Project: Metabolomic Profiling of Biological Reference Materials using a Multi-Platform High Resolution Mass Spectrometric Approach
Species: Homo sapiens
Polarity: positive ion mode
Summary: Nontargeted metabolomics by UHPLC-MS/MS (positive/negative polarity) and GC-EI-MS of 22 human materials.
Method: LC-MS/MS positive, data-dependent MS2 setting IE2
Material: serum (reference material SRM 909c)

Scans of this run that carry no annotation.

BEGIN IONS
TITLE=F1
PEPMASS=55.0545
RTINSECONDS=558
53.0025 20
53.0389 39
55.0545 100
END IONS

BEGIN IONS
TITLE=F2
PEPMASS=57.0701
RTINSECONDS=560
53.0024 100
END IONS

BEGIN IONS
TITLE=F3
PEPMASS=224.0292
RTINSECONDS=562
85.0635 3
92.0793 2
95.1208 3
139.9827 3
156.9836 2
156.9976 7
159.0136 3
196.0280 9
199.0447 11
224.0291 100
END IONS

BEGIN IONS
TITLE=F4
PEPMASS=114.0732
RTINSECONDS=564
72.0806 4
72.9371 100
73.0467 21
86.0712 7
90.9476 68
91.0573 84
108.9581 18
END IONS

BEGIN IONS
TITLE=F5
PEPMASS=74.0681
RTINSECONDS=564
56.0497 25
56.0579 100
57.0338 14
59.5213 25
60.0218 4
66.4398 5
68.5264 17
71.0291 12
72.0282 6
74.0681 26
END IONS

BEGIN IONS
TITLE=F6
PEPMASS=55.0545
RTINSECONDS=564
51.0232 2
53.0025 17
53.0389 35
55.0545 100
END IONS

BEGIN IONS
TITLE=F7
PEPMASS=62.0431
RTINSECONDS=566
59.5213 8
62.0432 100
END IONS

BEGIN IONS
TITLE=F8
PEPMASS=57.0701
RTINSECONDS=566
53.0025 100
END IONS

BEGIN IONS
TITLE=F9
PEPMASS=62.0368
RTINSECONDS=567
52.6249 3
58.8755 3
59.5213 13
62.0368 100
END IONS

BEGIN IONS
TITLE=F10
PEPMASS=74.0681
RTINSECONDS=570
54.0421 5
56.0497 26
56.0578 100
57.0337 14
59.5213 18
60.5200 6
68.5265 12
71.0291 17
71.5296 6
74.0679 36
END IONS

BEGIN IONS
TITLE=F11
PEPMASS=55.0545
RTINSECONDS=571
51.0233 3
53.0025 18
53.0389 39
55.0545 100
END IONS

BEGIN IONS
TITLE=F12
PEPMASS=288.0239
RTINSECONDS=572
180.1129 41
188.0708 44
190.0679 22
216.0892 8
220.0605 14
222.0576 8
251.0581 6
252.0477 7
253.0545 10
288.0243 100
END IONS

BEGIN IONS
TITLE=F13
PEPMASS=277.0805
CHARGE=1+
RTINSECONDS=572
73.0634 4
137.9872 9
139.9842 11
171.0135 2
182.0066 3
197.0245 4
199.0212 6
231.0445 6
241.1048 2
277.0811 100
END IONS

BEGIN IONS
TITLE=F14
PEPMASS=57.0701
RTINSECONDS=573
53.0025 100
END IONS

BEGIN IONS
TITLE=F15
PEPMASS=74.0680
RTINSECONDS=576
56.0497 35
56.0578 100
57.0336 14
57.0450 7
58.7566 5
59.5213 27
60.5202 9
68.5264 17
71.0290 15
74.0680 28
END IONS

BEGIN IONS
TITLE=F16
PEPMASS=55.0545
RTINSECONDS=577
53.0025 21
53.0389 36
55.0545 100
END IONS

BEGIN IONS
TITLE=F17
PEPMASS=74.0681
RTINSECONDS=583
56.0498 35
56.0578 100
57.0338 10
59.5214 26
60.0217 6
60.5200 16
68.5264 17
71.0290 17
72.0278 8
74.0680 28
END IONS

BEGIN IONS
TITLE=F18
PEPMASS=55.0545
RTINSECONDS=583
51.0234 2
53.0025 18
53.0389 36
55.0545 100
END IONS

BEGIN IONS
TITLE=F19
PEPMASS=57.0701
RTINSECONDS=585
53.0025 100
END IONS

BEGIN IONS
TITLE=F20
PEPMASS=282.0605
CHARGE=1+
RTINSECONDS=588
79.9157 2
108.1328 2
112.1245 2
240.0339 2
241.1040 11
249.9821 2
282.0609 100
END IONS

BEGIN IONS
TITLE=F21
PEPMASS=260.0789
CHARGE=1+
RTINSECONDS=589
140.0703 100
147.0316 83
200.9540 9
213.9856 45
242.9648 14
260.0791 75
END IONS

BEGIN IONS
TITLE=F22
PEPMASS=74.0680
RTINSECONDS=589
56.0497 27
56.0579 100
57.0337 13
57.0447 7
59.5212 13
68.5264 17
69.0267 11
71.0289 10
72.0279 6
74.0680 25
END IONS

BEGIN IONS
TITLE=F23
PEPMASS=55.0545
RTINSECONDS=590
51.0232 2
53.0025 19
53.0389 35
55.0545 100
END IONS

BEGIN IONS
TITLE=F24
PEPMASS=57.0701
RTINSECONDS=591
53.0025 100
END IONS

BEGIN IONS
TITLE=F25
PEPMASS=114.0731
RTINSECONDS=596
72.0808 5
72.9370 74
73.0467 25
86.0711 7
90.9476 46
91.0572 100
108.9582 11
END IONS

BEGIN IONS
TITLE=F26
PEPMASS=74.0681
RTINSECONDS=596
56.0498 28
56.0578 100
57.0338 14
57.0451 7
59.5213 18
60.0218 7
68.5265 17
71.0292 17
71.5295 6
74.0679 28
END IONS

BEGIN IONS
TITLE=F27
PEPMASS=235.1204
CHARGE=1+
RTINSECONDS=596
58.0654 3
59.0732 11
62.9633 3
174.9713 6
176.0471 58
235.1202 100
END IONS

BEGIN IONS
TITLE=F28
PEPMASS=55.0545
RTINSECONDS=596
51.0233 2
53.0025 20
53.0389 40
55.0545 100
END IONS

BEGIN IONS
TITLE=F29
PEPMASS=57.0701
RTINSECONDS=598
53.0025 100
END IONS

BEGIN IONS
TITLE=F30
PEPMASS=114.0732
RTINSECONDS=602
72.0808 4
72.9371 66
73.0467 23
86.0712 6
90.9475 42
91.0572 100
108.9581 12
END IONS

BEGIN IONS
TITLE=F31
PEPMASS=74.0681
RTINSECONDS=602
56.0497 22
56.0578 100
57.0337 14
59.5213 23
60.5200 14
62.0102 6
68.5264 14
71.0292 16
72.0279 8
74.0680 27
END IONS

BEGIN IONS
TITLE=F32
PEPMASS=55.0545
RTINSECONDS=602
51.0233 2
53.0025 19
53.0389 40
55.0545 100
END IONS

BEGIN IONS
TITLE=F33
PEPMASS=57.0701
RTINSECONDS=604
53.0025 100
END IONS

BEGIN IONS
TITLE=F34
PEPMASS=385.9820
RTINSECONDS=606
231.0536 10
233.0495 6
249.0631 68
251.0601 74
286.0295 5
296.0375 7
314.0460 9
318.0198 5
367.9722 32
385.9823 100
END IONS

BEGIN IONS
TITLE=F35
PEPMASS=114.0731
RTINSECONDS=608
72.0807 4
72.9370 55
73.0467 22
86.0711 5
90.9475 38
91.0572 100
108.9580 11
END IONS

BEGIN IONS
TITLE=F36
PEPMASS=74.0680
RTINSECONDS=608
50.5158 6
56.0497 26
56.0578 100
57.0337 17
59.5212 22
60.5200 13
68.5263 28
69.0266 6
71.0290 14
74.0681 20
END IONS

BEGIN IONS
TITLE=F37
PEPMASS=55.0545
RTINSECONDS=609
53.0025 17
53.0389 40
55.0545 100
END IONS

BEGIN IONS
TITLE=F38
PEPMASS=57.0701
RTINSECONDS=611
53.0025 100
END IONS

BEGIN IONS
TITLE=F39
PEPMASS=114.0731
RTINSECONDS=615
72.0807 4
72.9371 51
73.0467 21
86.0711 5
90.9476 31
91.0572 100
108.9581 9
END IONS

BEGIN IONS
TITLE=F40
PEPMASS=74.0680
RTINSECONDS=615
56.0497 29
56.0578 100
57.0337 16
59.5212 27
63.9896 8
64.9605 5
68.5263 15
71.0290 21
74.0680 26
END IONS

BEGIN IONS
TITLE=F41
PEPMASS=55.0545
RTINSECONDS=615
51.0233 2
53.0025 20
53.0389 38
55.0545 100
END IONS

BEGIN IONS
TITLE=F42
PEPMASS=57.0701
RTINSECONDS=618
53.0025 100
END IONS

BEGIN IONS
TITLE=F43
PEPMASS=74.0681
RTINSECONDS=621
56.0498 29
56.0578 100
57.0336 16
59.5212 36
60.0217 8
60.5201 8
68.5264 20
69.0270 8
71.0292 21
74.0681 24
END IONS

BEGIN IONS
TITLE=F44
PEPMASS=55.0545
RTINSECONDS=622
51.0233 2
53.0025 20
53.0389 37
55.0545 100
END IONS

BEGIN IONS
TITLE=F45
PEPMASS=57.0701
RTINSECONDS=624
53.0025 100
END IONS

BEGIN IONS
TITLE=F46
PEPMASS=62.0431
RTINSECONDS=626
54.8586 2
57.9726 3
59.5213 4
62.0432 100
END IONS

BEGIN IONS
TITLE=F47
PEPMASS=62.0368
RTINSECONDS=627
57.9807 4
58.5228 4
59.5214 6
62.0369 100
END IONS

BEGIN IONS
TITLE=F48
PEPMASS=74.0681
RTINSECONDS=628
56.0498 36
56.0579 100
57.0337 18
59.5213 13
60.5199 8
68.5263 15
69.0270 6
71.0289 18
71.5295 8
74.0680 24
END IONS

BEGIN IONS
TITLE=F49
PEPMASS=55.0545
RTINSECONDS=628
53.0025 19
53.0389 40
55.0545 100
END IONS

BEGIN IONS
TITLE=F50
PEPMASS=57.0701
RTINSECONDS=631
53.0025 100
END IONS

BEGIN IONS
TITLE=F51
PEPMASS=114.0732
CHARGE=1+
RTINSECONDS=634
72.9371 44
73.0468 20
86.0712 4
90.9476 28
91.0573 100
108.9582 7
END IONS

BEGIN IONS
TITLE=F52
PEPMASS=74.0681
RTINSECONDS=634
55.9060 7
56.0497 30
56.0578 100
57.0338 11
59.5213 27
60.5201 12
68.5264 18
69.0269 5
71.0292 19
74.0681 22
END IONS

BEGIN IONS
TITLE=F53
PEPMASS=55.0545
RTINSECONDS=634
51.0233 2
53.0025 20
53.0389 39
55.0545 100
END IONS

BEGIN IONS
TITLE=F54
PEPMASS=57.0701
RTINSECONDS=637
53.0025 100
END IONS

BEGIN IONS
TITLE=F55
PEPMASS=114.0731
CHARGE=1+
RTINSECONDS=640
71.0290 4
72.9370 39
73.0467 24
86.0711 5
90.9475 25
91.0572 100
108.9581 6
END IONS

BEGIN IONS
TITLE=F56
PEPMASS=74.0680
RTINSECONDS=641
56.0498 35
56.0578 100
57.0337 8
57.0453 7
58.9981 10
59.5214 37
60.5199 9
68.5264 45
69.9454 6
71.0291 14
END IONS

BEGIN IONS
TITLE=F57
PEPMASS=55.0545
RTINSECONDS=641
53.0025 17
53.0389 36
55.0545 100
END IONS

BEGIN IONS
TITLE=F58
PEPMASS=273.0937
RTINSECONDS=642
187.1564 7
193.0736 91
195.0705 100
214.0203 10
219.0654 8
227.0472 19
232.0574 7
236.1281 5
255.0416 6
273.0941 92
END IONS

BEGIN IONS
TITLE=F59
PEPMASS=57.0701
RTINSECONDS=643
53.0025 100
END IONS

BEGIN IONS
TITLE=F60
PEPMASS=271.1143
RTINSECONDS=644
193.0735 100
212.0235 8
236.1282 6
271.1149 48
END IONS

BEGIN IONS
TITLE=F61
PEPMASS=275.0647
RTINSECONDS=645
125.0574 6
136.9824 3
172.9971 7
195.0701 4
213.9816 7
229.0441 3
234.0563 3
256.9870 31
257.0387 3
275.0651 100
END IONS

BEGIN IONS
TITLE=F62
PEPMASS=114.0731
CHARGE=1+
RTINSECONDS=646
72.9370 36
73.0467 22
90.9475 24
91.0572 100
108.9581 6
END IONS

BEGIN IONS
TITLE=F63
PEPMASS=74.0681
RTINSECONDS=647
56.0497 27
56.0578 100
57.0337 12
57.0449 10
59.5213 25
60.5199 6
68.5265 32
69.5255 9
71.0292 12
74.0680 19
END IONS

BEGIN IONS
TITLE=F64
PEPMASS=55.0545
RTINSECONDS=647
51.0233 2
53.0025 21
53.0389 36
55.0545 100
END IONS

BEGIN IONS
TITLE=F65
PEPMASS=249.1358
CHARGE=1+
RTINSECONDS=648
59.0731 10
62.9633 5
190.0627 63
249.1356 100
END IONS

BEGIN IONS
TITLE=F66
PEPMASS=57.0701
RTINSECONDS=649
53.0025 100
END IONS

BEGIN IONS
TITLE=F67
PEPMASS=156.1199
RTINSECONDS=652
72.9371 15
77.0418 11
96.0887 10
105.0729 100
113.9632 14
114.9664 16
131.9742 16
132.9762 10
133.1042 41
138.0994 19
END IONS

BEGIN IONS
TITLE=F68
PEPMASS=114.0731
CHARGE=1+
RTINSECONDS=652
71.0290 4
72.9370 36
73.0467 23
86.0711 4
90.9475 25
91.0572 100
108.9580 5
END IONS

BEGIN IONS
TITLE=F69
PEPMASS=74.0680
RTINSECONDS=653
56.0496 25
56.0578 100
57.0337 13
59.5213 23
60.5200 10
68.5264 15
69.5251 8
71.0291 29
72.0280 9
END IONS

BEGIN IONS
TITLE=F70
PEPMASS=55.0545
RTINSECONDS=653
53.0025 19
53.0389 37
55.0545 100
END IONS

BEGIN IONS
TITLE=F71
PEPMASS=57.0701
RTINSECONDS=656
53.0026 100
END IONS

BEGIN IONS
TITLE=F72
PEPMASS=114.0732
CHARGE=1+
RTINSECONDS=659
71.0290 5
72.0807 4
72.9370 44
73.0467 24
86.0711 5
90.9476 28
91.0572 100
108.9581 8
END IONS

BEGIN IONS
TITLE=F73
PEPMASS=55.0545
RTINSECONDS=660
53.0025 19
53.0389 39
55.0545 100
END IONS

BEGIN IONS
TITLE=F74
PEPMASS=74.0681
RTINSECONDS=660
56.0497 25
56.0579 100
57.0338 20
58.9983 6
59.5212 34
60.5202 11
68.5263 26
69.5251 11
71.0293 30
74.0682 23
END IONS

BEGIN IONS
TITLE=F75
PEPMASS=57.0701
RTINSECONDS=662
53.0025 100
END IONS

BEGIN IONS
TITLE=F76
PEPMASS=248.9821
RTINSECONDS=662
59.0730 12
62.9634 6
105.0333 5
162.9709 8
188.9501 92
190.0626 100
205.9767 86
248.9823 11
END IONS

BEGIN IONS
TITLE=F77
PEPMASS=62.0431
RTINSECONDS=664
51.0391 3
62.0432 100
END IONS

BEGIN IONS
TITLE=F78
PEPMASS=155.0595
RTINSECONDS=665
72.9370 48
90.9475 31
95.0853 5
108.9583 5
113.9635 100
131.9741 62
END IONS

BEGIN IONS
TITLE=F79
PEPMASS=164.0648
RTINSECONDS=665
77.0088 5
82.0136 9
100.0242 100
113.9636 9
118.0348 62
134.0315 8
136.0475 7
136.0759 10
140.9822 9
141.0247 7
END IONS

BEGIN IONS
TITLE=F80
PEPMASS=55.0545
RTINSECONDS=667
53.0025 18
53.0389 36
55.0545 100
END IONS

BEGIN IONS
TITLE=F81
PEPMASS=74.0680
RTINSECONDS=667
56.0497 31
56.0579 100
57.0337 13
57.0448 9
59.5212 44
68.5263 17
69.5250 7
71.0291 18
72.0278 15
74.0680 30
END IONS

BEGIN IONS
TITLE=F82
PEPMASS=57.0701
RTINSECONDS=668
53.0025 100
END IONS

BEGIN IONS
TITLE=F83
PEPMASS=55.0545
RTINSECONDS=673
51.0231 2
53.0025 22
53.0389 37
55.0545 100
END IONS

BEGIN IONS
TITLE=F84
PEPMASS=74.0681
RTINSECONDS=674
56.0497 32
56.0579 100
57.0338 18
57.0450 10
59.5213 42
60.0219 9
60.5200 12
68.5264 19
71.0290 17
74.0680 31
END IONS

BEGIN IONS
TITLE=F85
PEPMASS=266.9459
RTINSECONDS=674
186.9895 100
266.9460 11
END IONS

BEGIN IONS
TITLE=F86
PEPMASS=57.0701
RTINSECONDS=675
53.0025 100
END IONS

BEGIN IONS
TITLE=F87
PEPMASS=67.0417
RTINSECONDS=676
51.6149 14
52.9175 13
65.0387 100
END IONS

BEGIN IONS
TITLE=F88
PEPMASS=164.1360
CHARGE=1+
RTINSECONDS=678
82.0138 12
100.0242 100
105.0703 4
118.0349 45
123.0405 5
140.9822 5
END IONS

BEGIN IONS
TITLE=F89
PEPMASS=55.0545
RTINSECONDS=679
53.0025 18
53.0389 33
55.0545 100
END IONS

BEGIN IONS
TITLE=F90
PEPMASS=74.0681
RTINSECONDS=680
56.0498 28
56.0579 100
57.0337 12
57.0449 8
59.5213 41
60.0217 9
60.5200 17
68.5264 13
71.0290 20
74.0681 26
END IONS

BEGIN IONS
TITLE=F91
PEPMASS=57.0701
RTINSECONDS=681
53.0025 100
END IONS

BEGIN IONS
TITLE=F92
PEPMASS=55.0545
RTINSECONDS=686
51.0232 2
53.0025 18
53.0389 39
55.0545 100
END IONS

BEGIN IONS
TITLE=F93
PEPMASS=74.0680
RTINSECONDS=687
56.0497 26
56.0578 100
57.0338 12
59.5213 39
60.5200 12
68.5264 21
69.5249 7
71.0292 31
74.0680 26
END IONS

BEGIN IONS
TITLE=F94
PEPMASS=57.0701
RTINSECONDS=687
53.0025 100
END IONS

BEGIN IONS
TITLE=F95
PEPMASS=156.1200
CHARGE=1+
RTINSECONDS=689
69.0698 5
72.9370 5
77.0418 5
105.0729 100
113.9635 12
114.9647 8
128.0073 9
131.9739 5
132.9757 7
133.1042 28
END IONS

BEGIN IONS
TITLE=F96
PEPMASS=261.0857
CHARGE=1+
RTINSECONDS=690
94.0872 2
116.1070 2
163.9335 2
225.1094 10
261.0862 100
END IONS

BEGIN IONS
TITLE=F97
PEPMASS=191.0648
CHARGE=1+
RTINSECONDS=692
92.0780 6
121.1008 6
131.0850 10
135.1170 7
145.1013 10
163.1112 18
163.9855 6
167.9771 6
173.0961 9
191.0652 100
END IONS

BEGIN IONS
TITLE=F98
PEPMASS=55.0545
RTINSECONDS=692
51.0233 2
53.0025 20
53.0389 33
55.0545 100
END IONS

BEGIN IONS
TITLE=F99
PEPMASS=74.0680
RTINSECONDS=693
56.0497 28
56.0578 100
57.0337 13
58.9979 6
59.5213 31
60.5200 11
68.5264 21
71.0291 18
71.3400 7
74.0680 28
END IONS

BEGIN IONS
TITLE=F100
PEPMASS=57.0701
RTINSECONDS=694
53.0025 100
END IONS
